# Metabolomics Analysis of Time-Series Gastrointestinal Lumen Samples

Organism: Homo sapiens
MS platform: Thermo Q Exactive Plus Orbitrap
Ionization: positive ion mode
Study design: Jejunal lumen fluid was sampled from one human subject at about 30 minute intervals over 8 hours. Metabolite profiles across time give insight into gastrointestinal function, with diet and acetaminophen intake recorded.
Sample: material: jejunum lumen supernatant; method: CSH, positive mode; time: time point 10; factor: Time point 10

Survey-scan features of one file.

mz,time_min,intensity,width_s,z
198.1775,2.24,3.1e5,12,-
398.3098,2.24,2.0e5,4,-
442.3545,2.24,8.4e5,6,1
140.0687,2.24,4.8e5,4,-
354.3016,2.24,4.7e5,4,-
635.9414,2.24,4.5e5,3,2
439.2383,2.24,4.3e5,4,1
738.5349,2.24,3.1e5,4,-
1284.8812,2.24,2.3e5,4,1
445.2551,2.25,6.8e5,6,1
474.3922,2.25,6.6e5,3,1
506.3620,2.25,4.4e5,4,-
426.3595,2.25,4.1e5,5,1
214.0810,2.27,8.6e5,40,-
214.1483,2.27,5.4e5,14,-
300.1460,2.27,3.7e5,30,-
311.2592,2.27,1.7e5,4,-
727.5322,2.27,1.5e5,2,-
214.0747,2.28,4.7e5,3,-
214.1447,2.28,3.3e5,11,-
317.1800,2.28,2.2e5,2,-
196.1796,2.28,1.5e5,11,-
518.3244,2.28,1.4e5,2,-
504.3082,2.29,4.0e5,3,1
385.1677,2.29,2.4e5,3,-
526.2904,2.29,2.4e5,3,-
427.2832,2.30,1.7e5,3,-
453.1551,2.30,1.7e5,4,-
135.1021,2.30,6.5e5,4,-
131.1629,2.33,2.5e5,20,-
142.9968,2.34,2.4e5,12,-
403.3546,2.35,4.1e5,3,1
214.0348,2.36,5.2e5,7,1
358.3693,2.37,4.2e5,3,1
650.4424,2.37,3.7e5,7,1
474.3922,2.37,1.0e6,3,1
139.1235,2.37,5.4e5,18,-
467.2902,2.37,1.9e5,2,1
370.2985,2.39,3.3e5,4,1
326.3067,2.40,1.1e6,3,1
256.2645,2.40,3.2e5,3,1
187.0625,2.40,2.4e5,28,-
348.2888,2.40,1.8e5,4,-
343.2859,2.40,1.7e5,3,-
360.3124,2.41,1.5e5,2,-
214.1454,2.42,4.3e5,4,-
381.2418,2.42,1.7e5,4,-
626.4293,2.44,9.4e5,4,1
214.0312,2.44,4.8e5,9,-
214.1062,2.44,3.6e5,26,-
369.3855,2.44,1.9e5,4,-
135.1021,2.45,6.4e5,5,-
214.0714,2.46,1.9e5,8,-
270.2805,2.47,3.6e5,3,-
385.3807,2.49,1.5e5,3,-
196.1798,2.49,1.5e5,14,-
187.0583,2.50,1.7e5,28,-
278.8945,2.50,2.2e5,15,-
188.0553,2.50,2.0e5,27,-
220.9353,2.51,3.2e5,16,-
419.2576,2.51,1.4e5,3,-
288.9233,2.52,5.2e5,15,-
508.3785,2.52,1.5e5,5,1
403.2836,2.53,1.0e6,3,1
356.9109,2.53,2.3e5,11,-
198.1787,2.53,2.1e5,2,-
398.3283,2.53,1.6e5,3,1
196.1600,2.53,1.5e5,27,-
216.9237,2.53,1.5e5,16,-
182.1911,2.53,5.9e5,82,1
604.3872,2.53,1.7e5,4,1
139.1236,2.54,5.7e5,6,-
538.3890,2.54,2.2e5,5,-
331.2858,2.54,1.9e5,3,-
388.3438,2.54,1.8e5,3,-
500.3968,2.54,1.7e5,11,-
313.2752,2.54,1.7e5,2,-
413.2681,2.54,1.7e5,10,-
714.6087,2.54,1.6e5,2,-
427.2839,2.54,1.6e5,3,-
415.2382,2.54,1.6e5,3,-
460.2713,2.54,1.6e5,27,-
483.2264,2.54,1.5e5,2,-
312.3638,2.55,3.1e5,3,1
571.1593,2.56,1.5e5,5,1
691.5328,2.57,2.4e5,4,1
135.1021,2.58,6.3e5,11,-
441.2006,2.58,5.4e5,4,1
454.3910,2.58,4.0e5,4,1
214.0296,2.58,3.2e5,4,-
351.2309,2.58,2.2e5,3,1
140.0687,2.58,2.1e5,2,-
503.1717,2.58,2.0e5,4,-
435.1838,2.59,4.0e5,4,1
367.1957,2.59,3.2e5,3,-
546.3556,2.59,2.7e5,3,1
509.1888,2.59,2.2e5,4,1
431.1721,2.59,2.0e5,3,-
723.4374,2.59,1.7e5,2,-
214.0680,2.59,1.6e5,2,-
